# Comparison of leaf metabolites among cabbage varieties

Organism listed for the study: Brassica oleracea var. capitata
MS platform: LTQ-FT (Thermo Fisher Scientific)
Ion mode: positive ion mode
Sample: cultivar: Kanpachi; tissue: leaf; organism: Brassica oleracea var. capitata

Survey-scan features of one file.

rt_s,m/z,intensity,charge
656,171.077,1.2e4,-
658,378.039,2.5e4,-
658,195.087,1.2e4,-
661,811.401,1.9e4,-
663,469.348,6.0e3,-
665,641.270,9.9e3,-
665,324.207,9.3e3,-
667,381.035,1.5e4,-
667,607.264,6.8e3,-
669,540.946,2.9e4,-
671,753.065,9.9e3,-
671,307.077,8.2e3,-
671,223.471,6.2e3,-
674,307.081,1.4e4,-
676,377.041,4.6e4,-
676,307.083,4.3e4,-
676,613.159,2.2e4,-
676,551.351,2.2e4,2
676,268.061,9.8e3,-
676,1119.769,3.1e3,-
680,469.353,3.9e4,-
680,249.206,1.6e4,-
680,381.035,1.4e4,-
680,1147.754,1.2e4,-
680,224.185,1.1e4,-
680,376.064,4.5e3,-
684,198.185,9.2e3,-
687,541.281,1.3e4,-
689,249.206,1.7e4,-
689,470.356,1.7e4,-
689,382.029,1.1e4,-
689,274.006,8.9e3,-
689,380.038,8.3e3,-
689,171.076,7.0e3,-
689,224.011,6.9e3,-
689,267.236,6.4e3,-
689,834.908,5.3e3,-
689,611.264,3.8e3,-
691,224.185,9.3e3,-
691,1101.736,7.6e3,-
691,223.474,7.1e3,-
691,1121.730,6.8e3,-
693,540.604,4.8e3,-
693,657.266,4.7e3,-
693,379.043,4.0e3,-
695,540.612,3.4e4,-
695,834.407,6.4e3,-
697,610.296,8.3e3,-
697,210.061,6.1e3,-
701,382.029,1.3e4,-
701,268.061,1.1e4,-
701,610.305,5.4e3,-
703,782.256,4.1e4,-
703,381.035,1.6e4,1
703,223.107,1.3e4,-
703,812.418,8.2e3,-
703,811.878,5.6e3,-
705,236.184,2.9e4,-
705,818.914,1.5e4,2
707,1139.650,9.0e3,-
707,1102.623,5.6e3,-
709,173.129,1.3e4,-
711,182.081,1.9e4,-
711,195.087,1.3e4,-
711,753.065,1.3e4,-
711,308.269,7.9e3,-
711,379.029,7.5e3,-
714,379.038,3.5e4,-
714,223.108,1.6e4,-
716,171.076,7.2e3,-
718,469.353,3.1e4,1
718,381.035,1.4e4,-
718,1124.680,1.3e4,-
720,379.038,4.1e4,-
720,149.074,1.7e4,-
723,1232.790,4.3e4,1
723,174.131,3.3e4,-
723,282.137,2.7e4,-
725,380.300,3.4e4,-
725,1495.834,3.0e4,-
725,223.471,1.7e4,-
725,810.938,1.2e4,-
728,132.101,1.8e4,-
728,132.100,1.8e4,-
728,265.085,1.7e4,-
728,811.904,1.4e4,-
728,1118.644,8.8e3,-
729,236.184,3.3e4,-
731,610.273,2.2e4,-
731,379.029,8.9e3,-
733,235.182,2.2e4,-
734,332.116,4.1e4,-
734,263.088,3.6e4,-
734,182.079,2.4e4,-
734,380.041,8.6e3,-
736,297.039,3.9e4,-
736,173.074,2.3e4,-
736,249.206,1.6e4,-
738,810.398,4.6e4,-
738,664.228,3.7e4,-
738,1123.676,2.1e4,-
738,381.035,1.6e4,-
742,236.184,3.0e4,-
742,1146.753,1.1e4,-
744,469.353,3.4e4,-
744,753.066,1.1e4,-
746,780.313,3.4e4,-
746,266.232,2.5e4,-
746,164.073,1.3e4,-
749,173.129,2.5e4,-
750,164.074,3.5e4,-
750,132.102,3.4e4,-
752,1232.789,4.4e4,-
752,380.300,3.3e4,-
752,811.401,2.2e4,-
752,610.305,1.0e4,-
752,309.997,9.8e3,-
754,379.038,4.0e4,-
754,818.412,1.8e4,-
757,236.184,3.3e4,-
757,249.206,1.5e4,-
759,469.339,7.6e3,-
761,612.208,2.9e4,-
761,610.211,1.9e4,-
763,612.207,3.0e4,-
763,664.229,2.9e4,-
765,266.232,3.1e4,-
765,541.280,1.5e4,-
765,253.127,1.2e4,-
767,381.035,1.7e4,-
767,540.593,5.4e3,-
770,323.067,1.8e4,-
770,1140.654,8.9e3,-
770,469.361,5.6e3,-
772,274.006,1.3e4,-
774,206.102,2.5e4,-
774,342.139,2.3e4,-
774,223.472,6.9e3,-
774,540.622,5.2e3,-
777,249.206,1.4e4,-
777,796.271,1.3e4,-
777,308.000,8.0e3,-
779,798.247,1.5e4,-
779,195.087,1.2e4,-
781,198.185,1.1e4,-
781,274.006,1.1e4,-
781,540.604,6.3e3,-
781,1104.705,6.2e3,-
784,224.185,9.2e3,-
784,755.064,4.1e3,-
786,391.082,2.1e4,-
786,224.011,9.1e3,-
786,235.173,3.9e3,-
788,308.269,9.1e3,-
788,309.997,8.1e3,-
788,222.037,6.2e3,-
788,381.025,4.1e3,-
790,391.084,3.2e4,-
790,541.280,1.3e4,-
790,1146.674,5.4e3,-
793,324.207,8.0e3,-
793,797.276,7.4e3,-
798,274.006,1.1e4,-
798,294.263,7.7e3,-
798,143.118,6.6e3,-
800,470.356,2.6e4,-
800,810.955,6.6e3,-
802,380.037,8.9e3,-
804,612.288,7.4e3,-
804,171.076,5.5e3,-
806,236.184,3.7e4,-
806,308.269,1.1e4,-
806,224.011,7.4e3,-
806,609.234,5.4e3,-
806,172.133,3.1e3,-
808,391.284,8.3e3,-
812,381.035,1.8e4,-
812,551.853,1.4e4,-
812,812.419,1.1e4,-
812,607.264,8.2e3,-
812,379.043,6.1e3,-
814,489.160,3.7e4,-
814,506.186,3.2e4,-
814,471.149,2.8e4,-
814,268.061,1.3e4,-
814,274.006,1.0e4,-
814,1102.620,8.0e3,-
816,249.206,1.8e4,-
816,294.264,8.0e3,-
818,540.593,5.3e3,3
818,376.021,4.2e3,-
820,540.612,4.5e4,-
820,308.000,9.5e3,-
820,611.278,4.8e3,-
820,377.046,4.5e3,-
822,360.132,3.7e4,-
822,551.351,2.2e4,-
822,223.467,5.0e3,-
825,325.137,3.4e4,-
825,641.270,1.2e4,-
825,1102.739,6.0e3,-
827,382.029,1.4e4,-
827,199.029,6.6e3,-
829,224.185,1.3e4,-
829,320.134,1.2e4,-
829,198.185,9.2e3,-
829,493.116,8.2e3,-
829,1118.764,5.9e3,-
831,541.281,1.9e4,-
831,274.006,1.2e4,-
831,1119.647,8.3e3,-
834,328.160,2.9e4,-
834,391.284,1.4e4,-
834,495.114,1.0e4,-
834,309.997,9.1e3,-
834,223.469,7.2e3,-
834,753.064,6.5e3,-
834,381.026,5.6e3,-
836,469.348,9.6e3,-
836,222.037,6.5e3,-
841,1146.752,2.6e4,1
841,640.285,4.2e3,-
843,249.206,1.4e4,-
843,610.305,7.1e3,-
843,811.440,6.3e3,-
843,378.049,4.8e3,-
845,505.155,1.5e4,-
847,379.038,4.6e4,-
847,540.946,3.5e4,-
847,328.088,2.5e4,-
847,267.097,1.7e4,-
847,294.264,1.3e4,-
847,224.012,8.0e3,-
849,381.035,2.4e4,-
849,519.170,1.1e4,-
849,834.407,1.0e4,-
849,609.234,5.1e3,-
852,310.077,2.8e4,-
852,442.098,2.8e4,-
852,382.029,1.5e4,-
852,471.149,1.5e4,-
852,489.145,9.8e3,-
852,810.453,6.8e3,-
852,328.081,5.1e3,-
854,195.087,9.5e3,-
854,337.158,8.6e3,-
856,320.133,2.4e4,-
858,393.099,1.3e4,-
858,1121.729,1.0e4,-
858,324.207,9.6e3,-
860,266.232,4.1e4,-
860,522.181,1.8e4,-
862,811.918,3.2e4,-
862,235.183,2.3e4,1
862,365.191,1.3e4,-
862,1125.685,8.5e3,-
862,199.029,7.3e3,-
862,540.939,5.6e3,-
865,320.134,1.7e4,-
865,224.185,1.5e4,-
865,1104.704,8.1e3,-
865,1102.622,7.4e3,-
865,268.061,5.6e3,-
865,223.465,5.4e3,-
865,337.153,4.7e3,-
867,337.160,3.5e4,-
867,428.187,2.8e4,1
869,428.179,2.2e4,-
869,249.206,1.7e4,-
869,811.903,1.5e4,-
869,195.088,1.1e4,-
870,506.170,2.1e4,-
870,506.195,1.1e4,-
870,392.287,5.0e3,-
874,191.121,1.8e4,-
874,818.913,1.3e4,-
874,380.236,1.0e4,-
876,1139.651,1.4e4,1
879,311.140,2.1e4,-
879,143.118,9.7e3,-
881,1495.804,2.2e4,-
882,1266.772,3.9e4,1
882,274.006,9.7e3,-
887,385.105,3.6e4,-
889,267.236,6.5e3,-
891,385.097,1.0e4,-
893,499.116,1.9e4,-
893,482.075,1.9e4,-
895,224.185,1.6e4,-
895,381.035,1.4e4,-
897,1118.764,3.8e3,-
900,198.185,8.5e3,-
902,195.087,8.2e3,-
904,220.117,2.5e4,-
904,249.206,1.6e4,-
904,324.207,1.0e4,-
906,442.213,3.5e4,-
906,442.218,1.3e4,-
906,1140.654,9.8e3,-
906,199.029,9.2e3,-
906,391.284,8.2e3,-
906,1120.651,7.1e3,-
907,382.029,1.4e4,-
907,220.114,1.0e4,-
907,221.092,7.3e3,-
909,1118.645,1.4e4,-
909,198.185,1.2e4,-
909,610.305,6.5e3,-
911,470.356,2.2e4,-
911,493.117,1.2e4,-
911,609.234,6.8e3,-
911,469.339,5.9e3,-
914,412.196,4.0e4,-
914,354.075,3.9e4,-
914,354.070,3.4e4,-
914,381.035,2.2e4,-
914,224.185,1.4e4,-
914,610.211,1.2e4,-
914,495.113,1.0e4,-
914,607.264,9.8e3,-
914,613.211,8.8e3,-
914,207.159,7.5e3,-
914,378.017,4.7e3,-
916,308.000,9.5e3,-
918,811.900,1.0e4,-
920,506.186,2.8e4,-
920,195.088,9.0e3,-
922,381.035,2.2e4,-
924,503.187,2.6e4,-
924,610.273,1.6e4,-
924,379.044,4.6e3,-
927,308.000,1.5e4,-
927,810.953,5.8e3,-
927,381.026,4.3e3,-
929,309.997,1.0e4,-
929,195.087,7.8e3,-
929,726.359,7.4e3,-
931,818.913,1.8e4,-
931,469.347,6.5e3,-
931,1118.796,3.3e3,-
933,266.232,4.3e4,-
933,376.042,3.3e4,-
933,381.035,1.9e4,-
935,380.039,1.1e4,-
935,158.081,9.5e3,-
935,239.211,6.8e3,-
937,382.029,1.6e4,-
937,810.436,1.6e4,-
937,812.420,1.1e4,-
937,810.452,1.1e4,-
937,1101.735,8.3e3,-
937,1118.764,7.3e3,-
937,142.097,4.6e3,-
940,611.287,3.2e4,-
940,224.185,1.5e4,-
940,198.185,1.1e4,-
940,143.118,7.3e3,-
942,540.926,4.6e3,-
944,236.179,9.0e3,-
944,235.173,5.5e3,-
944,551.835,4.9e3,-
946,308.000,1.4e4,-
946,1102.622,7.1e3,-
946,626.278,6.0e3,-
948,381.035,2.1e4,-
948,224.011,7.5e3,-
950,1148.760,8.6e3,-
950,223.467,8.0e3,-
957,810.373,4.2e4,-
957,607.264,1.1e4,-
957,308.000,1.0e4,-
959,641.270,1.1e4,-
959,195.087,1.0e4,-
959,294.263,8.2e3,-
961,382.029,1.6e4,-
964,810.899,4.0e4,-
964,1120.727,3.2e4,1
967,392.148,3.7e4,-
967,540.946,3.4e4,-
967,1147.756,2.0e4,-
967,249.206,1.7e4,-
967,294.264,9.7e3,-
969,392.138,6.9e3,-
971,818.412,1.8e4,-
971,469.339,6.6e3,-
973,540.612,4.3e4,-
973,381.035,2.4e4,-
973,610.274,1.5e4,-
973,377.032,1.3e4,-
973,198.185,9.8e3,-
973,274.006,6.5e3,-
973,376.020,3.9e3,-
975,551.351,2.0e4,2
975,224.012,7.7e3,-
975,142.097,7.2e3,-
980,224.185,1.1e4,-
980,818.395,5.1e3,-
982,610.305,7.3e3,-
984,378.039,3.4e4,-
984,223.467,4.7e3,-
